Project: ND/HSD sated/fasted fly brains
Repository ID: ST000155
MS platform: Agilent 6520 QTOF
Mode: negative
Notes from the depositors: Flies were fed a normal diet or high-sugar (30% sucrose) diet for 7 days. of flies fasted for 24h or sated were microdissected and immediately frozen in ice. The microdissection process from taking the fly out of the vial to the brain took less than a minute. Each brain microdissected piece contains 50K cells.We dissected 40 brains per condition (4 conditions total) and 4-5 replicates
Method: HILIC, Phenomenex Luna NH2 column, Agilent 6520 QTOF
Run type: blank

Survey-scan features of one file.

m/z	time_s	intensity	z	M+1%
186.972	693	7.9e2	-	-
253.018	693	6.8e2	-	-
270.927	693	6.3e2	-	-
209.067	694	6.4e2	-	-
293.890	694	5.9e2	-	-
311.900	694	5.6e2	-	-
192.902	695	1.1e3	-	-
214.917	695	8.9e2	-	-
217.004	695	8.1e2	-	-
235.181	695	7.5e2	-	-
198.963	695	7.0e2	-	-
958.973	695	5.5e2	-	-
196.901	697	6.4e2	-	-
336.900	698	1.3e3	-	-
156.985	699	8.6e2	-	-
186.975	700	6.6e2	-	-
1015.984	700	6.2e2	-	-
1042.041	700	6.0e2	-	-
881.025	700	5.7e2	-	-
192.954	701	6.4e2	-	-
120.034	702	7.9e2	-	-
268.900	702	5.8e2	-	-
249.033	703	1.2e3	-	-
327.015	703	5.9e2	-	-
212.912	703	5.6e2	-	-
258.920	704	1.1e3	-	-
983.996	707	9.5e2	-	-
230.916	708	7.3e2	-	-
253.017	710	6.0e2	-	-
156.949	712	1.3e3	-	-
150.938	712	7.1e2	-	-
283.262	713	1.0e3	-	-
176.930	717	1.2e3	-	-
115.076	717	8.9e2	-	-
186.970	718	5.5e2	-	-
366.882	720	8.4e2	-	-
196.902	721	6.4e2	-	-
285.046	723	6.7e2	-	-
199.171	723	6.6e2	-	-
691.975	724	1.3e3	-	-
